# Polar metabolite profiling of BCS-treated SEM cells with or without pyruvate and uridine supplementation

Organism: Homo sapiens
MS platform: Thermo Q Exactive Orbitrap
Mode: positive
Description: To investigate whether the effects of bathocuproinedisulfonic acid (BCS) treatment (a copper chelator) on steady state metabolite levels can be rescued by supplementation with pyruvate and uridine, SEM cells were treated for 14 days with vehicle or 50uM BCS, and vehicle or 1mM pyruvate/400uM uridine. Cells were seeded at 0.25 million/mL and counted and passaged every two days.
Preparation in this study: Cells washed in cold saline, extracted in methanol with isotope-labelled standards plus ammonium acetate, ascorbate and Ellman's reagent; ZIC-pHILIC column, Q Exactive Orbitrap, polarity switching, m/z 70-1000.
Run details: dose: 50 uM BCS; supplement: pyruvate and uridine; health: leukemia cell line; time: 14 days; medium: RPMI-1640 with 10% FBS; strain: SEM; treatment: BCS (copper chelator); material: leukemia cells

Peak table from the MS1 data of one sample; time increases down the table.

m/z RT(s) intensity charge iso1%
298.095 584 1.8e5 - -
284.031 584 1.6e5 - -
160.133 584 1.3e5 - -
71.072 584 1.2e5 - -
155.106 584 1.2e5 - -
202.180 584 9.7e4 - -
272.171 584 8.9e4 - -
252.997 584 7.3e4 - -
212.164 584 6.7e4 - -
143.106 584 5.0e4 - -
91.783 584 3.7e4 - -
98.984 586 5.5e5 - -
389.119 586 5.1e5 1 13
139.123 586 4.5e5 - -
582.207 586 1.9e5 - -
264.054 586 1.7e5 - -
132.121 586 1.6e5 - -
419.080 586 9.5e4 - -
136.075 586 7.7e4 - -
252.049 586 7.6e4 - -
74.023 586 7.3e4 - -
207.158 586 7.3e4 - -
181.122 586 7.0e4 - -
431.381 586 6.5e4 - -
356.278 586 6.2e4 - -
421.320 586 6.1e4 - -
177.112 586 5.8e4 - -
86.096 587 3.3e5 - -
242.126 587 2.3e5 - -
263.049 587 2.1e5 - -
116.034 587 1.3e5 - -
363.186 587 1.2e5 - -
461.357 587 8.6e4 - -
241.154 587 7.6e4 - -
353.121 587 7.5e4 - -
133.086 587 7.2e4 - -
70.065 587 6.3e4 - -
235.169 587 6.1e4 - -
390.103 587 6.0e4 - -
166.086 587 4.3e4 - -
369.116 589 1.8e5 - -
92.046 589 1.3e5 - -
73.065 589 8.4e4 - -
713.113 589 8.3e4 - -
156.101 589 7.2e4 - -
464.371 589 6.9e4 - -
76.458 589 6.9e4 - -
261.242 589 6.4e4 - -
352.319 589 5.0e4 - -
710.111 590 4.3e5 1 29
264.047 590 2.9e5 - -
184.009 590 2.7e5 - -
398.080 590 1.7e5 - -
345.104 590 1.3e5 - -
190.199 590 1.2e5 - -
748.092 590 8.8e4 - -
211.169 590 7.6e4 - -
121.044 590 7.3e4 - -
89.079 590 4.6e4 - -
691.131 592 4.9e5 1 25
184.137 592 3.6e5 - -
263.053 592 2.5e5 - -
186.052 592 2.3e5 - -
660.099 592 1.3e5 - -
161.128 592 7.1e4 - -
195.138 592 6.2e4 - -
444.377 593 1.1e5 - -
274.102 593 1.0e5 - -
758.211 593 9.2e4 1 52
405.195 593 8.6e4 - -
227.183 593 6.9e4 - -
200.037 593 6.4e4 - -
234.096 593 6.0e4 - -
549.033 593 5.9e4 - -
87.044 593 5.8e4 - -
321.052 595 3.2e5 - -
172.071 595 2.4e5 - -
329.060 595 1.5e5 - -
336.138 595 1.2e5 - -
272.999 595 1.1e5 - -
376.024 595 9.0e4 - -
684.194 595 7.9e4 - -
159.149 595 6.2e4 - -
126.265 595 5.9e4 - -
445.976 595 5.5e4 - -
308.069 595 4.9e4 - -
280.101 595 4.7e4 - -
204.043 595 4.3e4 - -
247.226 595 3.9e4 - -
306.074 596 4.4e5 - -
128.143 596 3.8e5 - -
543.025 596 1.8e5 - -
309.078 596 1.3e5 - -
378.067 596 9.2e4 - -
95.101 596 7.3e4 - -
102.091 596 5.8e4 - -
125.096 596 5.6e4 - -
184.117 596 5.3e4 - -
368.262 596 4.5e4 - -
475.093 598 4.1e5 1 22
530.054 598 2.4e5 - -
716.151 598 1.3e5 1 41
478.097 598 8.7e4 - -
271.103 598 7.7e4 - -
328.123 598 7.0e4 - -
269.210 598 5.7e4 - -
154.049 598 5.3e4 - -
177.032 598 4.7e4 - -
120.044 598 4.3e4 - -
195.003 599 1.9e5 - -
448.045 599 1.6e5 - -
178.122 599 1.3e5 - -
491.088 599 1.2e5 - -
310.111 599 7.8e4 - -
583.043 599 5.7e4 - -
123.099 599 5.6e4 - -
647.454 599 5.1e4 - -
291.129 599 4.9e4 - -
216.086 599 4.6e4 - -
110.060 599 4.1e4 - -
198.185 599 3.7e4 - -
196.060 601 1.4e5 - -
250.999 601 1.2e5 - -
214.071 601 1.0e5 - -
342.041 601 8.3e4 - -
134.081 601 8.3e4 - -
134.117 601 6.8e4 - -
415.078 601 6.7e4 - -
140.010 601 6.1e4 - -
203.175 601 5.3e4 - -
209.153 601 5.1e4 - -
299.111 601 5.1e4 - -
611.179 601 5.1e4 - -
102.127 602 4.4e5 - -
459.068 602 3.9e5 1 20
321.063 602 1.0e5 - -
499.061 602 8.0e4 - -
293.195 602 7.9e4 - -
72.044 602 7.2e4 - -
256.029 602 6.4e4 - -
255.008 604 1.3e5 - -
273.119 604 7.9e4 - -
511.095 604 5.7e4 - -
147.091 604 4.4e4 - -
120.065 605 5.3e5 - -
233.026 605 5.2e5 - -
232.081 605 3.3e5 - -
205.081 605 2.8e5 - -
337.086 605 1.8e5 - -
275.134 605 1.8e5 - -
276.118 605 1.4e5 - -
431.070 605 1.3e5 - -
337.030 605 1.2e5 - -
178.070 605 1.1e5 - -
338.340 605 1.0e5 - -
156.029 605 8.3e4 - -
611.094 605 8.3e4 - -
167.068 605 8.2e4 - -
384.092 605 7.2e4 - -
253.179 605 6.5e4 - -
181.083 605 6.1e4 - -
208.085 605 5.6e4 - -
436.064 605 5.3e4 - -
176.055 605 5.1e4 - -
160.060 605 5.1e4 - -
115.050 605 4.8e4 - -
146.044 605 4.4e4 - -
186.196 605 4.4e4 - -
184.096 605 4.1e4 - -
320.107 607 4.9e5 1 10
506.012 607 9.2e4 - -
491.031 607 7.0e4 - -
414.058 607 6.4e4 - -
215.055 607 6.0e4 - -
87.104 607 5.3e4 - -
200.164 607 5.3e4 - -
450.004 607 5.1e4 - -
465.990 607 4.3e4 - -
450.017 608 4.3e5 1 16
174.039 608 2.9e5 - -
325.041 608 2.7e5 - -
212.043 608 8.9e4 - -
97.028 608 8.7e4 - -
855.056 608 8.3e4 - -
235.056 608 7.4e4 - -
141.018 608 6.3e4 - -
642.027 608 5.8e4 - -
209.076 608 5.6e4 - -
308.062 608 5.4e4 - -
660.039 608 5.2e4 - -
276.195 608 4.4e4 - -
176.091 608 3.8e4 - -
245.112 610 5.8e5 1 12
323.106 610 1.8e5 - -
348.068 610 1.6e5 - -
451.117 610 1.3e5 - -
298.077 610 1.2e5 - -
141.040 610 1.1e5 - -
572.064 610 5.6e4 - -
129.018 610 4.4e4 - -
